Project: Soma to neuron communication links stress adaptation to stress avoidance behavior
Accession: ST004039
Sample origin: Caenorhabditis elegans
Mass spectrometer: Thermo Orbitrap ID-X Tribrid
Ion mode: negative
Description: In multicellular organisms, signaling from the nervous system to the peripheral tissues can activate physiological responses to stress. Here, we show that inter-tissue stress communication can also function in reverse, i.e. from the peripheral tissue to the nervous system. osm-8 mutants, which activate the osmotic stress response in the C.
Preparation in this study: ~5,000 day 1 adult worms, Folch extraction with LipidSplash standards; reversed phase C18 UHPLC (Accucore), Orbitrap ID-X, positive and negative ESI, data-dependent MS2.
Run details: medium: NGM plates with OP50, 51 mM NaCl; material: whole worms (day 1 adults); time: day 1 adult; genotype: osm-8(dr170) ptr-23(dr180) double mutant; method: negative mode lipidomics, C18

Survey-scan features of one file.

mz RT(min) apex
509.1701 5.04 5.2e4
788.5074 5.07 1.1e5
341.3058 5.07 1.1e5
859.5526 5.07 1.0e5
454.3981 5.07 5.5e4
381.2067 5.09 9.7e4
914.5751 5.09 4.7e4
804.5017 5.09 4.2e4
872.5648 5.12 3.3e5
480.3456 5.12 1.7e5
930.5701 5.12 6.4e4
796.4759 5.12 6.2e4
277.1807 5.14 5.9e4
280.2362 5.14 5.5e4
866.5540 5.14 4.2e4
882.5490 5.17 2.6e5
834.5494 5.17 1.6e5
697.3593 5.19 1.3e5
942.5698 5.19 7.5e4
900.5384 5.19 5.9e4
847.5525 5.19 5.5e4
445.2803 5.19 4.3e4
383.3527 5.22 3.6e5
389.2669 5.22 7.5e4
902.5537 5.22 4.9e4
510.3795 5.25 1.2e5
519.2448 5.25 1.1e5
501.2340 5.25 9.4e4
728.5467 5.25 8.8e4
325.2747 5.25 8.0e4
918.5477 5.25 7.8e4
305.0230 5.25 4.3e4
297.2798 5.27 2.0e5
744.4815 5.27 1.1e5
842.5171 5.27 6.0e4
786.4918 5.27 4.7e4
314.0098 5.27 4.5e4
367.0886 5.30 5.3e4
345.1188 5.30 4.3e4
351.2513 5.32 2.7e5
